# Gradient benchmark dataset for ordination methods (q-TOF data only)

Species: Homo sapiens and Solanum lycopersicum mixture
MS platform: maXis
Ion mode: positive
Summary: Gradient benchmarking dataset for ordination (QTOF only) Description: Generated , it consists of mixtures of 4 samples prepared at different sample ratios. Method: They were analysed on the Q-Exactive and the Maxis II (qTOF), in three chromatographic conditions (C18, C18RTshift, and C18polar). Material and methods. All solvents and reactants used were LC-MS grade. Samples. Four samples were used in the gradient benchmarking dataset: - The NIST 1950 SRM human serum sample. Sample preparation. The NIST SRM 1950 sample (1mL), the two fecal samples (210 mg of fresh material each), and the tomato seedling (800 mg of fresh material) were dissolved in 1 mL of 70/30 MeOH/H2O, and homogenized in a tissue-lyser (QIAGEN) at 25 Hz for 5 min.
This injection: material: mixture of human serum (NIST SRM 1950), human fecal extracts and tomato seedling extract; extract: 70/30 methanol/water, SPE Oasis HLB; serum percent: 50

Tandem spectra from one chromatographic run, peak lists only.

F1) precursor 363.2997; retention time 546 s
98.973 (100.0)
321.216 (87.1)
116.984 (69.6)
178.133 (69.6)
339.220 (69.6)
322.208 (64.5)
323.204 (59.6)
172.117 (51.9)
95.087 (51.5)
304.198 (48.2)
325.205 (47.4)
115.008 (43.7)
357.203 (41.5)
105.066 (38.2)

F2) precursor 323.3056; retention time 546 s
95.085 (100.0)
121.101 (67.6)
109.101 (66.0)
93.071 (65.8)
91.055 (55.6)
135.117 (54.4)
107.085 (49.4)
105.070 (47.5)
133.102 (38.2)
119.085 (33.9)
149.132 (27.0)
147.118 (19.3)
123.118 (18.2)
81.070 (16.9)

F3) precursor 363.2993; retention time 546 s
321.209 (100.0)
322.214 (78.8)
98.974 (51.7)
169.125 (50.7)
190.132 (26.8)
320.199 (26.5)
151.114 (22.8)
109.100 (21.2)
251.129 (20.8)
107.088 (20.7)
340.225 (20.7)
162.113 (20.3)
339.215 (20.3)
111.116 (19.5)

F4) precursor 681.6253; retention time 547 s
323.293 (100.0)
287.272 (62.0)
135.117 (50.9)
121.101 (49.8)
305.282 (39.2)
109.101 (34.0)
95.086 (30.2)
149.132 (27.7)
175.148 (26.8)
161.133 (24.2)
324.296 (22.9)
147.117 (22.5)
205.195 (20.8)
191.179 (20.5)

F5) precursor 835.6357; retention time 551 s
485.356 (100.0)
484.348 (46.4)
373.231 (37.5)
486.359 (24.7)
374.237 (11.3)
321.273 (7.8)
483.340 (5.0)

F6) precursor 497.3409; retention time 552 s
155.010 (100.0)
98.984 (47.1)
184.070 (11.9)
229.047 (10.2)
156.011 (5.5)
173.023 (5.1)
497.334 (5.0)
165.091 (4.2)

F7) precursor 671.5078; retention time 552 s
373.232 (100.0)
374.239 (23.6)
321.235 (15.5)
377.265 (6.4)

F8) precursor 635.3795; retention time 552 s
355.210 (100.0)
321.240 (58.7)
337.201 (35.5)
373.224 (33.5)
356.211 (26.1)
423.283 (19.8)
337.268 (17.4)
575.335 (16.6)
576.331 (12.1)
231.090 (11.2)
123.044 (10.1)
322.245 (8.8)
313.101 (8.2)
213.082 (8.1)

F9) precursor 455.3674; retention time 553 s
175.149 (100.0)
201.158 (90.1)
247.170 (76.2)
189.158 (75.1)
121.101 (71.5)
149.096 (71.5)
135.117 (71.2)
123.115 (66.2)
235.157 (61.2)
133.103 (57.6)
221.155 (57.3)
187.151 (56.9)
217.157 (55.9)
107.085 (55.2)

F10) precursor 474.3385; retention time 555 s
196.060 (100.0)
178.049 (64.5)
160.039 (15.8)
197.063 (10.7)
134.059 (7.8)
179.051 (6.8)
153.042 (4.2)
132.043 (4.0)

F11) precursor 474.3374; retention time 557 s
196.059 (100.0)
178.049 (63.5)
160.039 (13.7)
197.063 (9.9)
134.060 (7.7)
179.053 (7.0)
153.041 (6.4)
132.044 (5.3)

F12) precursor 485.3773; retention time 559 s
321.275 (100.0)
322.280 (26.4)
483.351 (9.8)
316.296 (8.1)
237.109 (7.6)
323.279 (7.0)
189.098 (6.7)
321.202 (6.7)
121.097 (6.1)
185.167 (5.5)
317.296 (5.3)
319.266 (5.2)
187.078 (5.1)
97.064 (5.1)

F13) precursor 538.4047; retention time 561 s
340.320 (100.0)
184.073 (71.5)
283.258 (41.2)
104.108 (30.3)
123.118 (20.2)
341.327 (17.5)
520.380 (8.0)
161.120 (7.3)
284.263 (7.1)
131.975 (6.2)
227.059 (6.2)
284.297 (6.1)
261.219 (5.5)
341.285 (5.5)

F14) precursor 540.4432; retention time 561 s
340.319 (100.0)
283.262 (44.8)
341.319 (20.5)
102.091 (14.0)
366.333 (13.1)
123.116 (10.6)
184.074 (9.5)
284.266 (7.2)

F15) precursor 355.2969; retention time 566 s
95.084 (100.0)
107.086 (98.9)
133.100 (91.1)
121.102 (82.6)
93.069 (77.1)
105.070 (62.6)
109.101 (58.8)
91.054 (54.0)
147.117 (52.8)
135.115 (46.5)
119.085 (45.6)
161.134 (32.8)
123.117 (32.3)
81.070 (27.1)

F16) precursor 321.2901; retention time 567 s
95.086 (100.0)
93.070 (56.2)
105.069 (49.1)
109.100 (43.8)
91.054 (42.0)
107.085 (39.5)
121.101 (30.0)
119.087 (28.6)
131.086 (28.1)
113.061 (28.0)
145.100 (25.7)
135.118 (22.4)
147.118 (20.5)
133.101 (18.8)

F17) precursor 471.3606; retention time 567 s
321.274 (100.0)
322.279 (24.5)
196.057 (19.3)
356.333 (14.0)
178.046 (11.6)
174.060 (11.1)
100.073 (10.3)
173.059 (9.7)
213.092 (8.7)
469.322 (7.4)
134.097 (6.5)
176.039 (5.7)
214.090 (4.7)
151.072 (4.5)

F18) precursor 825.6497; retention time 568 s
471.341 (100.0)
472.345 (28.9)
376.318 (28.5)
470.334 (10.2)
377.263 (7.7)
485.318 (6.0)
473.353 (5.4)
377.318 (5.3)
361.268 (5.0)
321.276 (4.8)

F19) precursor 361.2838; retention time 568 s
98.974 (100.0)
116.987 (44.9)
134.995 (25.5)
109.103 (21.1)
321.286 (13.9)
189.126 (13.1)
107.086 (12.1)
121.102 (11.6)
359.223 (11.6)
153.008 (10.9)
257.100 (10.3)
335.220 (9.8)
182.110 (9.7)
190.124 (9.6)

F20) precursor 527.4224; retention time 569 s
198.127 (100.0)
189.122 (100.0)
358.260 (67.9)
377.233 (38.9)
358.763 (20.2)
98.975 (15.6)
116.986 (11.3)
359.265 (10.6)
378.237 (8.3)
134.998 (7.6)
335.226 (7.1)
190.126 (6.3)
207.132 (5.2)
321.276 (5.1)

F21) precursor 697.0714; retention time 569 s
361.268 (100.0)
358.260 (84.3)
358.762 (38.8)
198.127 (24.7)
362.271 (12.1)
189.121 (11.9)
359.264 (9.9)
377.233 (6.4)

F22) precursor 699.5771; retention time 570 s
361.269 (100.0)
358.261 (30.0)
362.272 (22.4)
358.763 (17.7)
198.127 (12.5)
359.264 (5.9)
189.122 (5.8)

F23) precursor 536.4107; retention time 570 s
189.120 (100.0)
198.127 (95.2)
377.235 (73.0)
321.276 (62.0)
395.208 (60.8)
393.202 (58.0)
109.101 (56.5)
358.262 (45.6)
241.039 (36.7)
263.234 (36.6)
358.764 (30.4)
255.054 (25.8)
133.100 (25.6)
181.054 (24.9)

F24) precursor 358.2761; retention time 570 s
98.975 (100.0)
189.124 (41.3)
198.130 (41.3)
116.986 (40.4)
134.997 (29.5)
109.102 (24.4)
95.084 (21.9)
335.225 (17.6)
135.115 (16.3)
133.098 (12.2)
96.090 (11.3)
123.115 (11.2)
168.114 (11.0)
107.087 (9.2)

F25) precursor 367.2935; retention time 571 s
167.023 (100.0)
98.975 (97.3)
131.000 (97.3)
149.011 (86.1)
189.124 (64.8)
337.204 (63.4)
198.126 (61.2)
157.014 (49.3)
134.996 (38.5)
109.099 (36.4)
187.033 (31.5)
185.001 (30.9)
321.270 (30.6)
166.985 (29.3)

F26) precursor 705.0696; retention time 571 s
358.262 (100.0)
367.278 (49.1)
358.762 (43.7)
198.127 (32.0)
189.122 (28.9)
361.271 (21.4)
377.235 (19.5)
395.206 (17.8)
321.278 (17.2)
393.206 (16.7)
362.271 (16.0)
359.265 (13.9)
363.278 (13.1)
368.282 (11.6)

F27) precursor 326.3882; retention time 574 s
186.222 (100.0)
184.208 (41.4)
91.054 (19.9)
187.226 (15.0)
84.052 (11.4)
142.046 (10.6)
123.116 (9.4)
256.900 (9.4)
291.169 (9.1)

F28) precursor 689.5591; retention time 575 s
377.265 (100.0)
335.254 (53.7)
378.270 (23.8)
336.256 (12.4)
184.072 (11.7)
335.145 (4.4)
375.244 (4.2)
337.264 (4.1)

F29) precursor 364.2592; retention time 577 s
136.039 (100.0)
346.237 (29.5)
108.044 (21.7)
95.085 (18.2)
147.117 (17.8)
154.052 (17.6)
137.042 (13.4)
110.056 (12.6)
135.117 (10.4)
119.085 (10.2)
201.163 (9.9)
109.101 (8.6)
107.086 (7.8)
150.136 (7.8)

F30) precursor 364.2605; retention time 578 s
136.039 (100.0)
108.045 (16.4)
154.049 (14.1)
110.061 (12.6)
346.237 (11.4)
211.205 (7.6)
109.044 (6.6)
164.034 (6.5)
119.089 (6.4)
121.103 (6.4)
95.083 (6.0)
159.116 (5.9)
109.101 (5.3)
285.257 (5.2)

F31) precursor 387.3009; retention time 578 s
191.107 (100.0)
151.077 (24.6)
205.123 (13.7)
177.089 (12.7)
175.112 (10.4)
192.111 (9.8)
173.097 (8.2)
189.123 (5.3)
163.110 (5.2)

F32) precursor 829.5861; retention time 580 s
426.270 (100.0)
427.278 (56.1)
277.213 (13.7)
428.273 (7.7)
463.213 (5.3)
461.204 (4.5)
187.031 (4.0)

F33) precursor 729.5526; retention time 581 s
377.264 (100.0)
375.248 (34.5)
378.266 (15.7)
374.259 (12.1)
376.252 (7.5)
374.759 (6.3)
337.202 (6.1)

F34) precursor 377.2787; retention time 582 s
337.206 (100.0)
167.020 (33.5)
319.188 (33.1)
149.011 (27.7)
338.207 (27.5)
131.002 (21.0)
109.102 (18.6)
119.087 (16.9)
320.198 (14.8)
355.213 (13.1)
339.217 (12.7)
147.117 (11.6)
375.251 (11.1)
135.119 (9.5)

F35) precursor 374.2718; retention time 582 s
337.203 (100.0)
149.011 (28.2)
319.195 (24.9)
167.023 (18.3)
131.002 (15.8)
338.210 (13.4)
355.214 (9.8)
320.194 (7.1)
263.236 (7.0)
95.087 (5.7)
119.086 (4.5)
339.206 (4.4)

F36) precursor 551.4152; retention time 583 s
337.203 (100.0)
319.195 (20.9)
197.120 (17.7)
149.013 (16.8)
338.209 (16.3)
374.255 (15.1)
337.274 (14.8)
167.023 (14.3)
131.002 (13.4)
263.236 (9.0)
393.230 (7.8)
355.213 (7.3)
374.761 (7.1)
223.052 (6.3)

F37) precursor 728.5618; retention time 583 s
377.264 (100.0)
374.257 (61.0)
374.758 (28.7)
337.203 (17.9)
375.254 (13.1)
197.120 (13.0)
378.269 (9.2)
243.143 (6.0)
393.229 (5.6)
206.125 (5.5)
337.272 (4.4)
338.207 (4.1)

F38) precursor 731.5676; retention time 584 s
377.264 (100.0)
378.267 (23.9)
374.256 (17.1)
374.759 (9.1)
337.203 (6.7)
375.255 (5.6)
197.120 (4.8)

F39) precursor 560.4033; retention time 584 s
335.164 (100.0)
263.238 (53.8)
245.226 (36.5)
195.066 (20.7)
337.267 (20.6)
336.172 (19.7)
313.088 (19.2)
243.019 (19.1)
411.202 (18.8)
109.102 (16.8)
412.209 (16.1)
257.026 (15.2)
123.121 (14.9)
353.175 (14.2)

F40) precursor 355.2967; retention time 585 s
95.085 (100.0)
109.101 (92.2)
263.235 (86.3)
93.069 (53.8)
105.071 (53.5)
147.118 (51.8)
133.102 (50.2)
121.101 (49.6)
245.226 (48.6)
107.086 (47.0)
119.087 (42.8)
161.133 (42.3)
123.117 (40.3)
175.150 (30.7)

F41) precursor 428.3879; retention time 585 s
85.028 (100.0)
337.202 (42.7)
151.077 (29.7)
369.298 (27.6)
205.124 (23.5)
311.298 (22.5)
144.100 (21.4)
177.090 (20.0)
319.191 (16.1)
165.091 (16.0)
191.106 (12.4)
97.100 (9.3)
267.266 (8.6)
209.080 (7.1)

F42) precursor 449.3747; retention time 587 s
151.075 (100.0)
191.109 (61.2)
205.123 (46.0)
165.092 (36.8)
177.095 (19.5)
166.094 (10.6)
204.117 (9.8)
152.077 (8.9)
231.142 (7.6)
111.044 (7.4)
123.082 (7.2)
177.053 (7.2)
340.150 (6.9)
109.101 (6.6)

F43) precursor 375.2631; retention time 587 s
136.039 (100.0)
319.195 (79.3)
335.188 (75.1)
189.001 (70.0)
91.057 (64.1)
318.175 (60.8)
153.045 (44.7)
349.204 (44.2)
293.241 (42.9)
317.177 (40.1)
93.049 (39.6)
117.064 (39.2)
108.035 (38.3)
116.981 (38.3)

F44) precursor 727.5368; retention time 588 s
375.249 (100.0)
376.252 (22.7)
377.263 (10.4)

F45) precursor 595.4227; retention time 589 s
317.178 (100.0)
335.187 (88.4)
336.190 (19.9)
318.180 (18.1)
315.218 (7.4)
339.287 (4.1)

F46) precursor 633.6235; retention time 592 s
109.102 (100.0)
95.086 (97.1)
123.117 (65.2)
281.282 (59.5)
263.272 (51.5)
111.117 (36.9)
137.133 (34.7)
299.293 (31.9)
97.101 (24.9)
151.149 (18.6)
125.132 (13.9)
81.070 (13.1)
264.275 (12.5)
282.286 (11.7)

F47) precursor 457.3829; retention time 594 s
203.180 (100.0)
191.180 (62.2)
189.165 (38.1)
204.182 (18.5)
147.117 (14.1)
249.185 (13.7)
133.102 (12.4)
163.147 (12.0)
217.196 (11.0)
119.085 (10.4)
192.184 (9.9)
135.116 (9.0)
175.147 (8.8)
121.103 (8.5)

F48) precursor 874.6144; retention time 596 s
464.281 (100.0)
465.283 (28.4)
339.268 (15.9)
357.275 (8.7)
466.283 (7.0)
335.189 (5.8)
208.062 (4.7)

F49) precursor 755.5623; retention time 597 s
375.249 (100.0)
403.280 (53.9)
376.253 (21.6)
374.302 (21.0)
401.264 (20.0)
184.074 (18.9)
404.283 (13.8)
400.254 (9.0)
399.247 (8.7)
375.301 (5.4)
377.261 (4.9)

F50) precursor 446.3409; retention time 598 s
136.076 (100.0)
165.054 (55.8)
182.080 (23.4)
123.043 (22.9)
165.093 (14.9)
119.048 (13.0)
149.096 (11.6)
147.043 (11.3)
443.328 (8.6)
137.078 (5.5)
98.068 (5.2)
109.105 (5.0)
347.277 (4.7)
148.046 (4.3)

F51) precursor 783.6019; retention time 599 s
403.280 (100.0)
404.284 (26.0)
401.267 (10.8)
184.073 (6.0)

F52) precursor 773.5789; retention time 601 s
393.260 (100.0)
403.281 (95.7)
394.264 (26.7)
404.284 (26.2)
401.265 (10.3)
405.288 (4.2)

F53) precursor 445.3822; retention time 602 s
165.092 (100.0)
203.106 (17.5)
166.096 (11.3)
177.091 (7.8)
137.096 (5.6)
189.089 (4.7)

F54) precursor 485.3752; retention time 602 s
114.091 (100.0)
321.278 (53.7)
105.070 (53.3)
225.057 (50.9)
356.320 (41.8)
185.166 (40.0)
325.175 (39.7)
301.059 (38.2)
263.064 (34.4)
93.072 (33.0)
227.038 (33.0)
349.195 (33.0)
149.131 (31.6)
184.157 (31.6)

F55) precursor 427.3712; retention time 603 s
203.106 (100.0)
165.092 (79.4)
189.093 (36.8)
204.109 (16.2)
177.093 (14.5)
191.108 (14.4)
166.096 (14.3)
231.139 (12.7)
410.299 (11.2)
217.124 (8.8)
149.094 (8.4)
109.101 (7.8)
137.099 (7.3)
107.085 (6.8)

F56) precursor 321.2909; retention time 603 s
113.060 (100.0)
95.049 (32.4)
105.070 (12.0)
187.153 (8.1)
95.085 (8.0)
121.102 (8.0)
145.097 (7.3)
107.086 (7.2)
131.085 (6.5)
147.118 (6.1)
181.127 (5.7)
135.119 (5.7)
114.066 (5.5)
116.984 (5.1)

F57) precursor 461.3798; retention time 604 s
165.091 (100.0)
203.109 (85.0)
225.042 (54.3)
299.060 (35.5)
229.120 (23.9)
223.068 (23.0)
166.097 (19.6)
149.096 (19.5)
135.079 (18.2)
444.360 (18.2)
357.210 (15.7)
285.016 (15.0)
179.070 (13.1)
231.132 (12.6)

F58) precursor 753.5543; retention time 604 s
401.265 (100.0)
375.249 (79.2)
376.253 (22.7)
402.267 (22.7)
403.278 (5.6)

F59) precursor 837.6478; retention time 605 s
485.355 (100.0)
486.365 (44.5)
484.347 (23.1)
375.252 (21.7)
184.073 (13.8)
487.375 (6.6)
376.257 (5.8)
349.208 (5.7)
487.338 (5.2)
389.025 (4.3)
183.074 (4.1)
483.338 (4.1)
484.256 (4.1)

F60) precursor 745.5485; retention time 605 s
375.248 (100.0)
393.259 (75.9)
394.263 (18.3)
376.254 (17.5)
